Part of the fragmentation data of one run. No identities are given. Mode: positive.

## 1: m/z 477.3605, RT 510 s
95.0550 7
115.0717 24
184.1087 21
296.9194 15
367.7812 18
461.2858 12
475.2748 25
475.3595 20
475.4036 11
477.3594 100

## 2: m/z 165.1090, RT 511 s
96.9186 5
124.0860 81
125.0858 9
147.0776 7
165.1116 100

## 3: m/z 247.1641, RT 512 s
124.0869 100
162.9088 30
173.1275 14
215.0512 16
247.1637 72

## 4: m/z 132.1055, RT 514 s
86.0955 33
121.9655 8
132.1019 100

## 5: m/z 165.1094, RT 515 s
124.0860 100
125.0700 9
148.0817 18

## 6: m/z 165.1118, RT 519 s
107.0751 5
123.0900 12
124.0864 100
125.0664 10
125.0892 7
165.1133 79

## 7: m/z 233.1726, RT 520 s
86.0951 100
174.1003 45
175.0321 29
186.8909 56
190.9051 77
192.8989 73

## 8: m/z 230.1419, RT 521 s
134.0695 75
148.0857 67
150.0917 79
200.9641 100
203.0840 84

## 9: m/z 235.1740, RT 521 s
86.1018 100
178.0892 59

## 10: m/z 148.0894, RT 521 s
104.0485 40
123.9643 100
130.0265 19
145.8599 4
148.0865 70

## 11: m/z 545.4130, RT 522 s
117.0909 10
123.0448 11
123.0587 14
195.1441 10
234.0256 13
261.1463 58
384.3512 10
408.1945 11
477.2880 10
545.4178 100

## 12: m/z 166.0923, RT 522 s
85.0443 23
124.0858 100
124.8368 6
125.0237 6
125.0701 34
125.0834 61

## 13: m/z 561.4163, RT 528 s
175.1523 12
239.1699 15
242.8446 12
246.2511 13
252.0824 15
268.1630 14
275.1242 11
497.4975 11
559.5068 13
561.4131 100

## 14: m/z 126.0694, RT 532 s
108.0446 100

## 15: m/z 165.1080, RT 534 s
77.9210 4
83.0592 12
124.0854 100
148.0874 51
150.1623 6

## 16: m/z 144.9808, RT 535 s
85.0425 7
86.0579 5
87.0164 7
101.0401 4
101.0682 6
102.0740 8
104.0461 41
121.9657 65
144.9836 100

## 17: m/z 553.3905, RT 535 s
189.1290 18
275.8746 19
309.1305 20
312.1716 23
313.1803 69
387.1577 16
493.2332 18
514.9945 20
551.2617 17
553.3917 100

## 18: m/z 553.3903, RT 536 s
212.0957 9
262.2530 8
296.2779 12
301.1967 9
313.1777 33
315.1872 9
415.8142 11
550.6153 9
551.6191 13
553.3920 100

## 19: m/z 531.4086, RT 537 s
97.1000 29
105.0000 99
106.0035 28
123.0080 29
169.1933 24
215.1625 29
273.1936 28
347.1962 36
359.8098 28
531.4017 100

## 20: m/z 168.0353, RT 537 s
122.1024 26
124.0869 15
125.0881 23
126.0677 4
152.0036 25
168.0366 100

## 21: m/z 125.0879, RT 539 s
83.0605 5
125.0852 100

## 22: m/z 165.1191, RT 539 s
124.0820 100
125.0702 7

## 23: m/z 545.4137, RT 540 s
83.0524 11
194.8548 13
204.0457 12
233.1136 45
234.1140 13
239.0923 10
263.1605 15
404.3632 10
529.2820 12
545.4146 100

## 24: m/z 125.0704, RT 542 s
124.0343 1
124.0865 100
125.0345 1
125.0837 17

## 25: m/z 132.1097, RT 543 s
86.0943 100
118.9679 28
121.9668 64

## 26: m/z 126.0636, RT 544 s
107.0638 4
126.0660 100

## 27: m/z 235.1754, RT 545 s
86.0969 22
168.0337 6
190.0117 4
194.1284 7
235.1792 100

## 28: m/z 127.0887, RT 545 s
110.0280 29
127.0885 100

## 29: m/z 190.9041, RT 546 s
104.0092 100
105.0036 48
148.0103 49
148.0944 96
149.0747 49
173.0302 57

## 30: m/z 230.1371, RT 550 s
169.0314 12
188.1310 16
215.0390 18
230.1403 100

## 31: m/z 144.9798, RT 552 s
86.0428 10
103.9516 7
103.9665 9
104.0455 33
121.9650 100
123.9618 12
129.0298 10
131.9662 17
144.9812 89

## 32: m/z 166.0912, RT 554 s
124.0882 100
125.0894 32
138.0672 21
138.1004 36
151.0562 12

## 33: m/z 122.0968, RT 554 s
121.9664 100
122.0584 33

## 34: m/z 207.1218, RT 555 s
83.0654 7
165.1157 20
166.0956 18
166.1274 10
207.1248 100

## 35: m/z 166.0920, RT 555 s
124.0879 100
125.1064 13

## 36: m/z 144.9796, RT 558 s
85.0371 4
102.0766 8
103.9612 6
104.0452 29
121.9659 100
131.9664 8
144.9804 31

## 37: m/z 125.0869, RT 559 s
84.0629 8
125.0849 100

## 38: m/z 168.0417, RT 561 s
121.0828 26
125.0940 47
126.0668 16
151.0148 53
152.0029 100
168.0380 95

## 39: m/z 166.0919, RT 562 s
124.0860 100
147.0888 15
151.0158 13

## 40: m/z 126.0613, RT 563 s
84.0821 10
126.0652 100

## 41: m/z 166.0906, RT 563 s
124.0891 100
125.0645 29
125.0896 48
148.0877 35
149.0694 17

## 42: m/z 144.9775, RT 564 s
102.0745 10
104.0448 42
121.9675 100
129.0235 3

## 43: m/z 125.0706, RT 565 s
83.0612 94
108.0562 100

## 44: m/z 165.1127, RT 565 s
124.0858 40
148.0834 13
165.1152 100

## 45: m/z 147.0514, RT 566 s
103.0527 14
104.0470 13
105.9554 16
106.0193 2
120.9623 10
121.9611 10
123.9661 100
130.0264 12
133.9588 15

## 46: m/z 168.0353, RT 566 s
85.0405 100
126.0779 79
127.0865 59
150.0661 79
151.0038 50
151.0294 16
152.0036 78

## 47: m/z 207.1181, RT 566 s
124.0848 68
148.0470 33
148.0825 56
150.0637 19
165.1118 100
166.0983 59
189.1012 10

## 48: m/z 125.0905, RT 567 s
83.0583 6
125.0871 100

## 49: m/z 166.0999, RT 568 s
85.0384 2
107.9648 4
124.0872 28
125.0721 4
166.0976 100

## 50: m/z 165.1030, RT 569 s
120.0812 16
124.0860 100

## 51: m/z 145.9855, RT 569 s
103.0516 10
103.9545 28
104.0465 100
105.9508 5
121.9680 51
123.9629 50

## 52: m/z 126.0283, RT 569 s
97.0831 100

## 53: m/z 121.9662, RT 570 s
121.9501 42
122.0659 83
122.0983 100

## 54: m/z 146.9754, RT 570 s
104.0459 39
122.9730 3
123.9639 100
130.0236 18

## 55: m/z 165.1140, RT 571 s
124.0844 44
165.1161 100

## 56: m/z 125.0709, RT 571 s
124.0424 1
124.0868 100
125.0856 16

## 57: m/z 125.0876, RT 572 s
124.0337 1
124.0870 100
125.0329 1
125.0839 17

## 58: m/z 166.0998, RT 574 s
124.0848 19
125.0685 2
148.0883 5
166.0978 100

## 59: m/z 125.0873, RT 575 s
83.0627 8
125.0854 100

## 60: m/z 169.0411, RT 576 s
93.0550 100
126.0575 54
127.0528 63
167.1078 73

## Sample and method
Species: Homo sapiens
MS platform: maXis
Preparation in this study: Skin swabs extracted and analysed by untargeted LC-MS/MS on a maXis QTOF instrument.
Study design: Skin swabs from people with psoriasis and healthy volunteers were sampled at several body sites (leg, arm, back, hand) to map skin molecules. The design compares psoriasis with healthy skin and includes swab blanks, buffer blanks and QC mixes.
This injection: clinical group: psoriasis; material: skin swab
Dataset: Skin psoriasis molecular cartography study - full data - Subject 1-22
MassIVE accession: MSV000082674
